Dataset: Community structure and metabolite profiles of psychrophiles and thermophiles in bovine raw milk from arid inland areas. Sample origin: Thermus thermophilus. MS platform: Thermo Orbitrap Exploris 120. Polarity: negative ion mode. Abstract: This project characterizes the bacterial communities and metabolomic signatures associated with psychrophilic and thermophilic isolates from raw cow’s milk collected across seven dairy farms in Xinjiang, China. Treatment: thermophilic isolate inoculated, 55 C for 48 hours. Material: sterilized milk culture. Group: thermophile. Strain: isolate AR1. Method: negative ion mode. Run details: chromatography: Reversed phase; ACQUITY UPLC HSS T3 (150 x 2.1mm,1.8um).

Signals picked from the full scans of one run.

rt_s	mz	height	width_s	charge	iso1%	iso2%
240	457.166	3.0e4	3	1	33	-
240	567.210	2.3e4	2	-	-	-
240	227.112	2.0e4	2	-	-	-
240	521.204	1.7e4	3	-	-	-
240	431.229	1.6e4	3	-	-	-
240	301.203	1.5e4	4	-	-	-
240	173.056	1.3e4	28	-	-	-
240	111.020	5.2e4	7	-	-	-
240	547.241	1.6e4	6	-	-	-
241	100.934	5.5e4	21	-	-	-
241	479.121	1.4e4	3	-	-	-
241	123.902	6.8e4	11	-	-	-
241	313.203	3.2e4	3	-	-	-
241	345.229	1.8e4	2	-	-	-
242	315.182	1.5e4	4	-	-	-
242	537.199	1.7e5	2	1	25	6
242	383.031	7.5e4	2	1	16	12
242	549.105	1.7e4	2	-	-	-
243	491.193	6.0e4	2	1	28	-
243	609.129	1.5e4	2	-	-	-
243	417.060	1.5e4	2	-	-	-
243	363.145	1.3e4	2	-	-	-
243	527.170	2.9e4	3	1	36	34
243	554.190	1.9e4	2	-	-	-
243	394.868	1.8e4	36	-	-	-
243	197.010	1.3e4	9	-	-	-
243	469.136	4.7e4	3	-	-	-
243	439.053	2.2e4	2	-	-	-
243	423.131	1.8e4	3	-	-	-
243	486.127	1.7e4	2	1	35	-
243	621.187	1.4e4	3	-	-	-
244	259.955	8.9e4	2	-	-	-
244	100.934	6.3e4	4	-	-	-
244	111.020	6.2e4	14	-	-	-
244	227.129	3.2e4	6	-	-	-
244	459.107	1.8e4	3	-	-	-
244	261.951	1.7e4	2	-	-	-
244	549.257	1.1e5	2	1	28	8
244	194.918	2.0e4	4	-	-	-
244	539.228	1.4e4	3	-	-	-
244	330.999	4.2e4	176	1	13	-
245	275.020	3.7e4	2	-	-	-
245	175.040	1.1e5	3	1	9	-
245	275.974	3.8e4	3	-	-	-
245	229.028	3.4e4	2	-	-	-
245	292.976	1.4e4	3	-	-	-
245	143.916	1.6e5	230	-	-	-
245	709.346	2.5e4	3	1	63	-
245	229.145	1.4e4	38	-	-	-
246	567.355	2.8e4	3	1	46	-
246	343.213	1.4e4	3	-	-	-
246	135.045	6.5e4	3	-	-	-
246	116.072	4.4e4	89	-	-	-
246	197.021	2.2e4	9	-	-	-
246	101.025	8.7e4	6	1	6	-
246	213.150	2.4e4	2	-	-	-
246	257.140	2.4e4	3	-	-	-
246	194.917	2.2e4	3	-	-	-
247	314.068	3.7e4	2	-	-	-
247	569.225	3.4e4	2	1	37	-
247	239.129	1.9e4	3	-	-	-
247	401.088	4.8e4	2	1	21	-
247	313.022	2.4e4	2	-	-	-
247	191.035	1.5e4	5	-	-	-
247	273.135	1.4e4	2	-	-	-
247	215.129	1.4e4	17	-	-	-
247	311.025	4.0e4	2	-	-	-
247	395.072	1.7e4	3	-	-	-
247	767.352	1.4e4	2	-	-	-
248	579.210	2.6e4	2	1	23	-
248	264.034	2.2e4	3	-	-	-
248	271.121	6.0e4	4	1	14	-
248	505.173	1.7e4	3	-	-	-
248	355.104	1.4e4	2	-	-	-
248	447.188	7.1e4	2	1	19	-
248	145.015	1.5e4	24	-	-	-
248	189.077	1.3e4	4	-	-	-
249	196.025	2.8e4	4	-	-	-
249	565.079	1.9e4	2	-	-	-
249	163.040	7.6e4	2	1	12	-
249	337.797	1.6e4	13	-	-	-
249	497.277	9.7e4	2	1	26	-
249	100.934	7.3e4	6	-	-	-
249	543.283	5.9e4	2	1	32	-
249	241.055	1.7e4	2	-	-	-
249	303.218	1.7e4	2	-	-	-
249	173.056	1.5e4	13	-	-	-
250	272.105	1.5e4	5	-	-	-
250	414.214	6.6e4	2	1	23	-
250	491.194	1.5e4	2	-	-	-
251	315.218	6.1e4	3	1	22	-
251	134.048	2.0e4	47	-	-	-
251	441.036	1.8e4	2	-	-	-
251	269.140	2.4e4	2	-	-	-
251	195.915	1.9e4	5	-	-	-
251	135.895	3.8e4	22	-	-	-
251	551.215	3.0e4	2	1	32	-
251	194.918	2.8e4	3	-	-	-
251	268.069	1.3e4	2	-	-	-
252	174.056	2.6e4	2	-	-	-
252	244.986	1.5e5	6	1	6	-
252	427.144	2.1e4	2	-	-	-
252	406.978	1.5e4	12	-	-	-
252	384.975	1.3e4	4	-	-	-
252	204.947	1.3e4	4	-	-	-
252	345.041	8.2e4	3	1	19	-
252	123.902	7.9e4	16	-	-	-
252	180.990	5.1e4	7	-	-	-
252	475.198	3.3e4	2	1	37	-
252	379.047	2.3e4	2	-	-	-
252	433.115	1.7e4	3	-	-	-
252	197.910	1.4e4	8	-	-	-
253	335.057	2.7e4	2	-	-	-
253	194.894	2.4e4	3	-	-	-
253	367.213	1.7e4	4	-	-	-
254	751.357	1.0e5	2	1	50	13
254	240.995	4.3e4	2	-	-	-
254	342.102	3.7e4	2	1	22	-
254	243.161	2.9e4	4	-	-	-
254	195.139	6.6e4	2	1	15	-
254	193.100	4.7e4	2	-	-	-
254	565.079	4.2e4	2	1	28	-
254	376.858	2.1e4	6	-	-	-
254	741.329	1.6e4	2	-	-	-
254	199.098	1.5e4	6	-	-	-
254	414.214	3.7e4	2	-	-	-
254	318.905	2.7e4	3	-	-	-
254	693.351	2.5e4	2	1	40	-
254	249.999	2.0e4	3	-	-	-
254	352.037	1.6e4	15	-	-	-
254	823.287	1.3e4	2	1	64	-
254	295.840	1.3e4	5	-	-	-
254	248.002	5.7e4	2	-	-	-
254	224.057	1.5e4	3	-	-	-
255	316.908	2.1e4	3	-	-	-
255	320.902	1.3e4	3	-	-	-
256	629.095	3.4e4	3	1	56	-
256	423.167	2.8e4	2	-	-	-
256	269.140	2.3e4	4	-	-	-
256	451.125	2.2e4	3	-	-	-
256	257.140	1.4e4	3	-	-	-
256	343.140	1.4e4	3	-	-	-
256	130.088	7.3e4	11	-	-	-
256	257.176	2.6e4	4	-	-	-
257	111.020	5.1e4	3	-	-	-
257	505.173	2.1e4	3	-	-	-
257	355.020	1.7e4	10	-	-	-
257	236.097	7.4e4	2	-	-	-
257	400.999	2.2e4	12	-	-	-
257	439.155	4.1e4	2	1	27	-
257	221.082	3.7e4	3	-	-	-
258	100.934	9.8e4	11	-	-	-
258	461.098	6.0e4	28	-	-	-
258	230.987	4.5e4	3	-	-	-
258	431.099	2.4e4	2	-	-	-
258	194.917	2.4e4	2	-	-	-
258	193.091	2.3e4	2	-	-	-
258	405.981	2.2e4	13	-	-	-
258	209.119	1.9e4	2	-	-	-
258	391.177	1.8e4	2	-	-	-
258	255.124	1.6e4	2	-	-	-
258	477.142	1.6e4	2	-	-	-
258	348.012	1.3e4	27	-	-	-
258	567.355	1.3e4	2	-	-	-
258	361.036	2.4e4	4	-	-	-
259	117.929	1.4e5	1	-	-	-
259	253.145	1.0e5	3	1	17	-
259	341.245	3.8e4	2	1	26	-
259	209.155	3.7e4	3	1	21	-
259	353.070	1.8e4	2	-	-	-
259	193.087	1.3e4	2	-	-	-
259	130.088	7.4e4	2	-	-	-
259	101.025	1.0e5	2	-	-	-
259	177.020	3.1e4	2	-	-	-
259	459.130	3.1e4	2	1	38	-
259	567.268	2.0e4	3	-	-	-
259	519.152	1.6e4	2	-	-	-
259	553.230	1.3e4	2	-	-	-
260	117.929	1.4e5	1	-	-	-
260	111.020	5.9e4	8	-	-	-
260	106.041	2.2e4	3	-	-	-
261	429.160	2.8e4	2	1	26	-
261	392.230	1.7e4	2	-	-	-
261	607.078	7.5e4	2	1	36	-
261	459.084	5.1e4	2	-	-	-
261	525.118	4.3e4	2	1	28	36
261	552.138	3.5e4	2	1	38	-
261	751.356	2.4e4	2	1	35	-
261	464.948	2.0e4	24	-	-	-
261	365.211	1.9e4	2	-	-	-
261	194.917	1.8e4	4	-	-	-
261	284.057	1.7e4	2	-	-	-
261	187.134	1.5e4	3	-	-	-
261	291.928	1.5e4	2	-	-	-
261	397.222	1.4e4	2	-	-	-
261	303.218	1.3e4	2	-	-	-
261	287.056	2.1e4	2	-	-	-
262	533.225	5.4e4	2	1	22	-
262	124.041	4.6e4	180	-	-	-
262	101.025	1.1e5	4	-	-	-
262	591.267	1.6e4	3	-	-	-
262	239.078	2.3e4	17	-	-	-
262	351.218	1.4e4	4	-	-	-
263	185.082	1.2e5	2	1	12	-
263	325.203	3.2e4	3	-	-	-
263	241.145	2.2e4	3	-	-	-
263	111.009	1.8e4	5	-	-	-
263	403.071	6.1e4	2	1	25	-
263	157.087	2.5e4	2	-	-	-
263	201.077	2.0e4	2	-	-	-
263	651.231	1.8e4	2	-	-	-
263	415.166	1.7e4	2	-	-	-
263	317.067	1.5e4	2	-	-	-
263	127.015	3.3e4	234	-	-	-
263	321.185	1.5e4	2	-	-	-
264	385.133	5.9e4	2	1	28	13
264	294.983	2.8e4	4	-	-	-
264	353.195	2.2e4	2	-	-	-
264	238.072	1.6e4	2	-	-	-
264	605.226	1.5e4	2	-	-	-
264	180.032	1.9e4	4	-	-	-
264	129.129	1.5e4	2	-	-	-
264	201.114	1.7e4	5	-	-	-
265	535.068	6.6e4	3	1	36	8
265	173.119	1.6e4	2	-	-	-
265	230.987	2.5e4	4	-	-	-
265	117.929	1.7e5	5	-	-	-
265	100.934	9.4e4	4	-	-	-
266	295.062	1.5e4	2	-	-	-
267	283.192	3.0e4	3	-	-	-
267	277.145	1.2e4	2	-	-	-
267	130.088	8.6e4	6	-	-	-
267	505.136	1.1e5	2	1	26	8
267	128.036	4.7e4	77	-	-	-
267	583.361	4.2e4	7	1	45	-
267	541.113	2.6e4	2	-	-	-
267	283.105	2.3e4	2	-	-	-
267	568.132	1.8e4	2	-	-	-
267	211.047	1.4e4	10	-	-	-
267	344.219	1.3e4	3	-	-	-
267	491.193	7.2e4	2	1	25	-
267	623.073	3.0e4	2	1	42	-
267	225.150	2.3e4	3	-	-	-
267	391.047	2.3e4	2	-	-	-
267	417.003	2.0e4	25	-	-	-
267	257.140	1.5e4	3	-	-	-
267	175.040	1.4e4	3	-	-	-
268	144.046	1.3e5	3	-	-	-
268	334.051	9.5e4	27	-	-	-
268	289.041	4.9e4	25	-	-	-
268	215.166	2.2e4	2	-	-	-
268	345.084	1.6e4	2	-	-	-
268	751.356	1.5e4	2	-	-	-
268	723.325	1.5e4	2	-	-	-
268	199.134	2.0e4	30	-	-	-
268	350.041	1.3e5	28	-	-	-
268	101.025	1.0e5	2	-	-	-
268	549.199	3.9e4	2	1	38	-
268	221.082	1.9e4	2	-	-	-
268	295.156	1.7e4	3	-	-	-
268	126.031	1.5e4	45	-	-	-
268	343.213	1.3e4	7	-	-	-
269	545.168	3.1e4	2	1	47	-
269	223.029	3.0e4	4	-	-	-
269	252.074	2.7e4	2	-	-	-
269	207.103	2.5e4	2	-	-	-
269	288.044	6.9e4	26	-	-	-
269	335.046	5.2e4	27	-	-	-
269	462.100	1.7e4	13	-	-	-
269	191.072	1.4e4	3	-	-	-
269	327.016	1.4e4	12	-	-	-
269	114.935	7.6e4	1	-	-	-
270	117.929	1.7e5	4	-	-	-
270	435.130	1.0e5	2	1	20	-
270	213.056	7.6e4	5	-	-	-
270	425.102	1.9e4	2	-	-	-
270	238.073	1.4e4	3	-	-	-
270	213.114	1.3e4	7	-	-	-
270	268.984	1.3e4	2	-	-	-
270	404.981	6.5e4	27	-	-	-
270	211.134	4.2e4	3	-	-	-
270	565.194	3.5e4	2	1	26	-
270	219.984	1.8e4	4	-	-	-
270	236.980	4.2e4	7	-	-	-
270	573.130	3.0e4	3	1	38	-
270	280.983	2.3e4	2	-	-	-
270	591.103	2.1e4	2	1	52	-
270	273.044	1.6e4	2	-	-	-
270	214.059	1.6e4	5	-	-	-
271	552.173	5.9e4	2	1	34	-
271	515.157	5.5e4	2	1	28	-
271	557.166	4.4e4	2	1	25	-
271	539.149	3.8e4	2	1	37	-
271	487.126	3.7e4	3	1	31	-
271	685.092	3.4e4	2	1	28	-
271	351.041	2.7e4	22	-	-	-
271	521.240	2.2e4	3	-	-	-
271	425.062	1.7e4	1	-	-	-
271	312.096	1.5e4	14	-	-	-
271	101.025	9.4e4	2	-	-	-
271	344.979	4.1e4	3	-	-	-
271	589.103	3.9e4	3	-	-	-
271	741.281	2.9e4	2	1	46	-
271	693.351	1.4e4	2	-	-	-
271	663.231	1.4e4	3	-	-	-
271	523.097	7.7e4	2	1	18	-
271	194.925	1.7e4	55	-	-	-
271	633.094	1.3e4	2	-	-	-
272	353.234	2.9e4	5	-	-	-
272	335.223	3.5e4	3	-	-	-
272	255.079	2.3e4	5	-	-	-
272	325.203	2.1e4	4	-	-	-
272	116.923	1.3e4	6	-	-	-
272	321.184	1.9e4	2	-	-	-
272	317.046	1.7e4	2	-	-	-
273	385.133	3.2e4	3	-	-	-
273	327.218	8.7e4	3	1	21	-
273	309.171	3.7e4	3	-	-	-
273	511.183	2.3e4	2	1	40	-
273	271.192	2.1e4	4	-	-	-
273	353.195	1.3e4	3	-	-	-
273	101.025	1.0e5	4	-	-	-
273	111.020	6.2e4	39	-	-	-
273	182.989	2.7e4	12	-	-	-
273	279.161	1.5e4	4	-	-	-
273	211.062	1.4e4	5	-	-	-
274	619.262	6.3e4	3	1	36	-
274	116.072	5.1e4	21	-	-	-
274	517.136	2.2e4	2	1	28	-
274	347.187	1.7e4	3	-	-	-
274	270.078	2.9e4	2	-	-	-
274	682.259	1.3e4	2	-	-	-
275	489.213	2.0e4	3	-	-	-
275	122.025	5.2e4	110	-	-	-
275	329.234	3.9e4	7	-	-	-
275	241.145	2.3e4	6	-	-	-
275	379.077	1.3e4	2	-	-	-
275	151.040	2.5e4	5	-	-	-
275	179.035	2.4e4	3	-	-	-
276	519.188	1.3e4	2	-	-	-
276	298.203	1.3e4	2	-	-	-
276	250.993	1.3e5	2	1	11	-
276	473.183	3.5e4	3	1	43	-
276	263.057	1.9e4	3	-	-	-
276	354.958	1.8e4	25	-	-	-
276	269.086	1.8e4	2	-	-	-
276	383.118	1.9e4	3	-	-	-
277	531.152	2.0e4	3	-	-	-
277	244.909	2.0e4	2	-	-	-
277	102.934	1.7e4	3	-	-	-
277	246.906	1.7e4	3	-	-	-
277	348.240	3.0e4	2	-	-	-
277	116.932	3.2e4	2	-	-	-
277	431.076	1.6e4	3	-	-	-
277	309.171	9.0e4	3	1	29	-
277	223.029	4.9e4	3	-	-	-
277	395.099	4.4e4	2	1	27	-
277	116.934	1.8e4	2	-	-	-
277	241.040	1.8e4	2	-	-	-
277	458.095	1.4e4	2	-	-	-
277	409.097	1.4e4	2	-	-	-
278	100.934	1.5e5	3	-	-	-
278	303.004	2.2e4	80	-	-	-
278	307.192	1.9e4	2	-	-	-
278	513.035	1.5e4	2	-	-	-
278	196.985	5.3e4	3	-	-	-
278	227.129	2.6e4	3	-	-	-
278	115.040	2.2e4	30	-	-	-
278	255.161	1.3e4	2	-	-	-
278	327.218	7.0e4	3	-	-	-
278	593.132	2.0e4	2	-	-	-
278	543.153	1.9e4	2	-	-	-
278	509.168	1.4e4	2	-	-	-
279	421.187	5.3e4	2	1	22	-
279	333.040	2.9e4	2	-	-	-
279	209.119	2.5e4	2	-	-	-
279	261.117	5.0e4	2	1	17	-
279	102.934	1.6e4	3	-	-	-
280	691.133	2.3e4	3	-	-	-
280	116.934	1.9e4	3	-	-	-
280	285.208	1.1e5	3	1	17	-
280	533.074	5.9e4	2	1	27	-
280	116.923	1.6e4	8	-	-	-
280	101.025	9.0e4	2	-	-	-
280	587.110	7.5e4	2	1	26	-
281	439.217	8.3e4	2	1	24	-
281	285.127	2.5e4	2	-	-	-
281	194.894	2.5e4	3	-	-	-
281	320.043	1.8e4	2	-	-	-
281	509.109	1.3e4	2	-	-	-
281	395.227	2.4e4	2	-	-	-
281	150.002	1.5e4	3	-	-	-
281	100.934	1.6e5	4	-	-	-
281	555.116	3.3e4	4	-	-	-
282	329.234	5.7e4	5	-	-	-
282	733.347	4.4e4	2	1	39	-
282	194.918	2.6e4	2	-	-	-
282	545.065	2.0e4	20	-	-	-
282	391.019	1.3e4	3	-	-	-
282	309.171	1.5e5	3	1	20	-
